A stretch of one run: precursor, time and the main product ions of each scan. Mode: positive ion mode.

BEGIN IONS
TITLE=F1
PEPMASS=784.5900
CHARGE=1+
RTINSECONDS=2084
184.015 999
184.974 40
464.431 42
482.354 65
599.505 70
643.542 293
723.496 66
725.581 67
741.476 53
766.566 212
END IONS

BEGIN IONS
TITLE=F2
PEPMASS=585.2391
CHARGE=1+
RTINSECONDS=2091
211.120 178
269.198 39
339.929 108
529.344 357
549.551 40
566.615 50
568.014 999
END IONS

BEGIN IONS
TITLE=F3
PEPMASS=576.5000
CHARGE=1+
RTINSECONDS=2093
219.135 141
298.281 999
299.303 34
305.151 86
520.424 99
558.459 42
END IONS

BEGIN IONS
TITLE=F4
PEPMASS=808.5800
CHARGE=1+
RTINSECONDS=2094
184.009 999
184.984 159
185.996 35
537.332 46
621.498 50
649.465 118
650.455 111
667.542 45
678.477 50
762.608 33
790.641 66
END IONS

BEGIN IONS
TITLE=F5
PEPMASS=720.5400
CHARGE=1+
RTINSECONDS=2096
184.010 999
185.014 228
185.991 85
359.226 37
362.207 125
702.540 77
END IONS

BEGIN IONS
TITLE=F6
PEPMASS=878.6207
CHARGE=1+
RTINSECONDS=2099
536.514 340
551.554 36
554.569 69
577.518 339
578.527 99
579.610 360
604.624 43
605.562 339
695.582 44
698.623 40
819.619 165
860.602 999
861.801 107
878.628 44
END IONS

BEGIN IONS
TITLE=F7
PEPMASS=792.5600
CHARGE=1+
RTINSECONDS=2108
184.045 420
605.610 141
606.624 188
607.592 999
651.572 173
774.590 39
END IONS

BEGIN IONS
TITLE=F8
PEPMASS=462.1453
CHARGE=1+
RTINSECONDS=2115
134.956 134
176.017 129
178.070 132
199.981 120
254.896 144
341.017 716
359.028 999
418.954 140
END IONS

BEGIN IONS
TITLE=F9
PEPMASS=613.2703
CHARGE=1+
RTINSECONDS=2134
239.158 395
327.244 72
339.943 161
557.346 335
594.752 45
596.157 999
END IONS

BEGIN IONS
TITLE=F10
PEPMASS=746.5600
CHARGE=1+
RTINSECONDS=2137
184.013 999
185.016 209
186.021 77
359.288 40
386.250 38
388.234 158
605.548 66
728.509 66
END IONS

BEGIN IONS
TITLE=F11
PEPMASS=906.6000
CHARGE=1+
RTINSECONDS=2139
283.111 181
287.030 194
594.546 159
605.525 268
606.673 315
607.593 186
624.475 235
633.714 289
636.271 127
645.562 189
646.495 999
664.580 162
721.663 208
808.714 142
844.708 183
847.599 286
850.585 114
872.277 119
877.773 125
888.605 978
889.778 789
891.019 149
END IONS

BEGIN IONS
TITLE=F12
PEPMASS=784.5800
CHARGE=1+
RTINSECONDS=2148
184.000 999
184.981 210
186.020 76
599.597 57
643.644 130
725.647 48
766.558 94
END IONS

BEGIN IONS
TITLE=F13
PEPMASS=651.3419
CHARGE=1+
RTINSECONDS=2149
184.061 63
193.090 45
277.283 74
295.280 749
322.002 351
341.305 64
357.018 33
459.322 38
539.319 78
594.569 36
595.420 999
632.819 51
634.259 832
END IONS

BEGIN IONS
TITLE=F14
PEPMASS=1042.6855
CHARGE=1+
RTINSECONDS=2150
538.518 190
556.536 999
718.531 211
880.598 297
1024.681 76
END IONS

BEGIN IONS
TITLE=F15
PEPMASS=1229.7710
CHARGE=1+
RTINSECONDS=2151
312.361 73
366.096 191
504.557 59
522.592 228
540.547 999
629.044 123
702.678 165
737.304 77
743.577 107
746.250 79
864.501 818
905.799 137
944.839 64
988.625 86
1008.308 70
1026.640 763
1036.844 59
1067.788 450
1110.684 92
1194.852 95
1211.888 243
1215.504 224
END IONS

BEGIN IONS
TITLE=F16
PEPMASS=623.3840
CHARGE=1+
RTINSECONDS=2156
455.197 108
511.260 999
567.322 534
623.384 96
END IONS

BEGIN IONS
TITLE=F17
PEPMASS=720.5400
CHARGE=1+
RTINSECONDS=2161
125.000 47
184.073 999
185.077 222
186.077 103
END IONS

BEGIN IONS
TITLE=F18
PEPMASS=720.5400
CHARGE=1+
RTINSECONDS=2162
184.002 999
184.993 274
186.006 124
238.263 35
336.173 776
357.245 32
362.224 58
364.223 83
385.218 400
579.500 34
702.510 190
END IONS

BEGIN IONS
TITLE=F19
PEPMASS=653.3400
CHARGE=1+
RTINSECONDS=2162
277.273 60
295.255 544
296.258 199
297.277 238
321.966 144
323.014 88
323.996 190
341.389 104
367.340 34
369.369 52
596.404 52
597.382 201
634.582 115
635.628 240
636.316 999
END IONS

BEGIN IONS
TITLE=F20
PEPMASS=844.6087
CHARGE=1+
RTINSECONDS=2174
264.247 379
502.523 445
504.565 72
520.535 463
659.624 999
660.254 47
682.586 168
END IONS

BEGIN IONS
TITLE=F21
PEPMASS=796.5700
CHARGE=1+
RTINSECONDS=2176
184.004 999
184.984 235
186.002 77
361.309 32
436.284 67
458.320 30
459.234 105
523.463 58
611.546 65
655.587 125
778.579 112
779.575 54
END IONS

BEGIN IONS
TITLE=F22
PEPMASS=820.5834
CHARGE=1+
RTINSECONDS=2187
183.999 999
463.307 30
549.478 51
633.651 80
634.609 104
635.599 534
761.460 43
802.595 58
803.593 32
END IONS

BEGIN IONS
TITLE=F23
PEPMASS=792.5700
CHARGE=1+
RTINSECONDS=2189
184.032 186
605.605 147
606.616 178
607.595 999
608.245 44
651.604 223
733.549 65
774.660 46
END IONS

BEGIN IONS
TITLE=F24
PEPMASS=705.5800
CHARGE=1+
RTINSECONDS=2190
184.030 999
185.020 325
186.014 130
687.606 173
END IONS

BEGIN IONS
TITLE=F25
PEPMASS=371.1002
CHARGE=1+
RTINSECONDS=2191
91.057 150
266.999 42
268.977 85
285.009 999
299.061 54
314.187 71
355.069 389
END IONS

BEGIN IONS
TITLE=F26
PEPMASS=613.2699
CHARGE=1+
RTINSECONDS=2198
95.085 42
109.101 31
340.005 46
445.249 160
501.311 999
557.374 293
END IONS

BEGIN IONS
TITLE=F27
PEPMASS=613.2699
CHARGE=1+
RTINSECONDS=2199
239.218 151
327.267 39
339.984 52
501.336 89
557.408 999
595.614 70
596.274 287
END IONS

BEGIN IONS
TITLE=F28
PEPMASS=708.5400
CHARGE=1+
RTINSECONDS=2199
184.073 999
185.077 277
186.077 126
END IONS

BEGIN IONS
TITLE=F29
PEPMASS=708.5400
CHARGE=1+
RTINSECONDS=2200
184.030 999
185.018 320
186.029 148
350.201 81
END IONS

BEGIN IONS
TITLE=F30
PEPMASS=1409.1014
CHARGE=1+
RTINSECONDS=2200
703.587 652
704.577 92
705.652 85
706.570 784
717.676 32
720.586 89
887.676 43
888.792 91
889.623 999
890.337 35
END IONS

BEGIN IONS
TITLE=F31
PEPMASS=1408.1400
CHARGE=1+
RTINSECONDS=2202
686.627 31
703.592 570
704.618 999
705.591 601
717.676 33
718.716 56
886.649 296
887.659 658
888.649 517
END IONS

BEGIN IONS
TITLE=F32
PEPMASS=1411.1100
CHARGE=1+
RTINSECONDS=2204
703.603 340
704.610 614
705.594 376
706.548 446
707.557 685
708.543 407
718.657 50
720.621 48
721.540 62
722.652 62
889.589 423
890.621 999
891.604 733
END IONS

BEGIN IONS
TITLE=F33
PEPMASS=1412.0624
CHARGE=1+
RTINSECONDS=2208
706.576 950
707.564 999
708.540 49
709.555 30
720.552 134
721.578 138
889.612 59
890.612 66
891.634 39
892.680 37
1354.040 54
END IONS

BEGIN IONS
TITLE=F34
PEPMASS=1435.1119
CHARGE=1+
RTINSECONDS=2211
703.583 589
731.707 39
732.550 762
733.154 35
746.587 89
914.790 57
915.644 999
END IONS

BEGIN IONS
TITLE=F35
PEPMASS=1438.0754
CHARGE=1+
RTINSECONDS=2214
704.639 48
705.805 78
706.596 853
720.587 124
732.604 999
733.585 66
734.638 64
735.596 35
746.626 120
889.622 46
915.670 72
916.671 50
917.666 66
918.658 51
1379.190 67
END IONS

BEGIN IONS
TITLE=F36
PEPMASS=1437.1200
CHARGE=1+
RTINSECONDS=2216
703.601 389
704.601 563
705.623 317
706.638 119
707.559 93
718.661 40
730.565 95
731.569 113
732.585 470
733.594 787
734.572 552
746.617 50
747.583 98
748.667 60
915.658 363
916.660 999
917.645 758
END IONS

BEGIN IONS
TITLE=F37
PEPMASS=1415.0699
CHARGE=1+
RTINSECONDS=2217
706.556 484
707.575 999
708.575 986
709.543 391
720.588 66
721.602 98
722.628 129
723.687 68
890.601 40
891.606 82
892.611 49
1356.164 73
END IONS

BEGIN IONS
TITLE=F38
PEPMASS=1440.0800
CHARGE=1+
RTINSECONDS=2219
706.561 521
707.581 817
708.556 459
720.569 66
721.562 123
722.597 67
732.578 576
733.597 999
734.586 698
746.643 76
747.588 117
748.580 84
890.643 61
891.679 42
915.595 31
916.640 40
917.650 67
1381.171 116
END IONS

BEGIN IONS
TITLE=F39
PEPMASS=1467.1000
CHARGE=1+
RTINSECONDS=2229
703.650 233
706.642 62
707.703 54
732.667 414
733.590 813
734.602 999
735.661 356
746.628 44
747.625 116
748.646 154
749.666 57
760.638 141
761.645 95
764.659 287
778.656 31
916.733 61
917.694 39
947.641 364
1408.084 90
END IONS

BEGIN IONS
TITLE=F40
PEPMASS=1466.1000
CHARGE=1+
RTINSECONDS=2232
706.578 38
732.595 572
733.593 999
734.573 619
746.620 84
747.617 144
748.601 90
760.604 51
916.662 69
917.738 43
1407.127 66
END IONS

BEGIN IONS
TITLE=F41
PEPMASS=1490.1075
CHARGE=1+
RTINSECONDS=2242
732.573 890
733.601 40
746.641 138
757.712 33
758.594 999
772.574 140
915.683 46
941.665 58
1431.158 75
END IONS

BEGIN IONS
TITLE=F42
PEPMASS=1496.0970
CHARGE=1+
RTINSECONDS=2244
706.624 60
732.580 866
746.592 119
764.567 999
778.610 123
790.600 73
915.642 61
947.624 47
1437.113 61
END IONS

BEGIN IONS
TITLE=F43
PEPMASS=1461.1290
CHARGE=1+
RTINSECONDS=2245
703.586 526
728.595 42
729.574 77
754.617 59
755.615 44
757.840 40
758.601 810
772.636 107
915.707 33
941.639 999
END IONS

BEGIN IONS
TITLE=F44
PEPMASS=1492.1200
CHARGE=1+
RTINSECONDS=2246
732.572 684
733.593 863
734.588 553
746.585 82
747.668 140
748.620 66
758.595 550
759.603 999
760.603 843
772.641 67
773.646 160
774.612 127
915.692 43
916.606 65
917.762 39
942.694 40
943.754 96
1433.162 127
END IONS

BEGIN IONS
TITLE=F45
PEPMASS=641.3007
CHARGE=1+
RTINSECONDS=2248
267.194 673
339.962 217
584.320 177
585.320 81
624.198 999
END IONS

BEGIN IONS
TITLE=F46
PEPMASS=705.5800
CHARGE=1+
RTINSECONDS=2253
184.035 999
185.019 334
186.073 105
687.575 141
END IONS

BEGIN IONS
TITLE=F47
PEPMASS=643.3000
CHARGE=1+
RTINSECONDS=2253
267.243 405
268.262 172
269.265 178
340.101 57
341.993 112
626.185 999
END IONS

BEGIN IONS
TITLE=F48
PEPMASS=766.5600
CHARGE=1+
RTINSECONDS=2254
184.035 999
185.013 159
186.033 53
525.341 43
526.326 33
623.587 37
624.561 55
625.555 469
707.525 36
END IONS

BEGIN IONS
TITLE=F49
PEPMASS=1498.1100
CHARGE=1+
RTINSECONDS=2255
732.591 746
733.583 805
734.576 394
740.629 51
746.546 132
747.608 99
748.565 75
764.591 541
765.573 948
766.601 999
778.597 64
779.662 130
780.714 99
790.726 39
791.674 55
792.656 80
915.635 38
916.771 69
917.762 57
948.741 55
949.686 59
1439.117 117
END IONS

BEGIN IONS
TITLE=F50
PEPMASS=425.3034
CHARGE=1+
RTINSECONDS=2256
175.106 84
203.114 379
204.110 44
233.169 63
243.167 32
257.095 278
313.151 205
368.266 37
369.253 999
397.304 34
407.322 51
END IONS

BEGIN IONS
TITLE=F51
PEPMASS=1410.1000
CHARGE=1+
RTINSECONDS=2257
678.610 232
703.607 525
704.612 610
706.572 706
707.575 659
718.628 35
720.643 84
721.670 84
732.591 177
887.761 31
888.967 41
889.654 721
890.645 999
915.676 33
1351.170 31
END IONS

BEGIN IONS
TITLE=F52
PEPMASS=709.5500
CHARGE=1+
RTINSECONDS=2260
184.073 999
185.077 405
186.078 302
187.081 53
END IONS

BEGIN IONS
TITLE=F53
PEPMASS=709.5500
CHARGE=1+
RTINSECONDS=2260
184.010 999
184.994 463
186.023 345
186.998 50
END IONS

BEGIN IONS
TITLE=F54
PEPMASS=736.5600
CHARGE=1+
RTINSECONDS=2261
184.073 999
185.077 416
186.077 410
187.081 106
END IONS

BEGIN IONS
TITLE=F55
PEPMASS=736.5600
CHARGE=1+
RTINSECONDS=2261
184.010 999
185.017 508
186.011 514
187.002 145
188.024 32
595.498 96
718.773 38
END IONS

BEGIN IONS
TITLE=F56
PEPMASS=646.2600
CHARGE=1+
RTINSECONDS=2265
267.295 109
268.198 258
269.335 365
270.324 160
281.305 394
308.156 282
309.302 91
311.382 143
336.281 141
339.405 133
343.052 102
344.086 83
364.333 229
505.437 93
548.750 88
589.381 153
590.405 104
627.833 255
628.499 852
629.324 999
630.116 109
637.202 233
END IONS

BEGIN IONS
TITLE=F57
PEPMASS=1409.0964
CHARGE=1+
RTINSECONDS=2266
703.614 657
704.713 32
705.657 34
706.584 726
717.641 32
720.603 83
889.653 999
END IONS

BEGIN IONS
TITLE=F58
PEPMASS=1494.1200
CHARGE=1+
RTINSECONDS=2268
732.602 305
733.629 775
734.622 867
735.621 592
736.618 189
747.712 89
748.611 146
749.681 101
758.643 205
759.616 650
760.626 999
761.634 896
762.634 431
773.696 91
774.656 130
775.653 122
776.635 64
791.705 46
918.636 57
944.675 60
973.719 51
1435.242 163
END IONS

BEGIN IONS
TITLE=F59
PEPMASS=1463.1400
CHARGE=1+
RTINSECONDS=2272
546.322 125
703.693 392
704.689 479
705.668 384
707.620 179
729.588 110
730.639 237
731.608 224
732.694 83
733.695 229
744.695 84
745.669 49
754.438 51
758.782 522
759.679 625
760.698 571
772.789 56
887.750 84
916.659 82
941.804 401
942.741 502
943.753 999
END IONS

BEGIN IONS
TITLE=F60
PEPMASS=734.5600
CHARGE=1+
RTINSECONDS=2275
184.026 999
185.020 334
186.031 134
END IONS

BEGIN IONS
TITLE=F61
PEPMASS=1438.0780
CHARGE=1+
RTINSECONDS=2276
706.559 904
720.538 121
732.554 999
733.546 40
746.582 130
889.625 56
915.620 60
917.631 30
1379.131 54
END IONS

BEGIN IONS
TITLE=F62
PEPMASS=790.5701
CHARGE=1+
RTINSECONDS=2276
184.000 495
524.310 53
605.542 999
606.148 45
649.531 143
END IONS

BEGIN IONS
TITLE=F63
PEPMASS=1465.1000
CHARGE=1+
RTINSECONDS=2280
706.541 56
707.528 55
732.577 999
733.592 937
746.592 116
747.567 134
758.691 59
759.570 64
915.754 60
916.690 59
1406.078 77
END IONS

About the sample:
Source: Homo sapiens
Instrument: LTQ Orbitrap Velos
Preparation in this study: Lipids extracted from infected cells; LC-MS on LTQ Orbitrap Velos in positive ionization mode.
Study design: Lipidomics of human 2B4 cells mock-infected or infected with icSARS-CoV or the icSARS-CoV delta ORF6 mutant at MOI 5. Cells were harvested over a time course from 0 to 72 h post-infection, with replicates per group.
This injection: material: cells; strain: 2B4; treatment: icSARS-CoV delta ORF6 mutant infection; dose: MOI 5; method: lipidomics, positive ionization, LTQ Orbitrap Velos; time: 60 h post-infection
Title: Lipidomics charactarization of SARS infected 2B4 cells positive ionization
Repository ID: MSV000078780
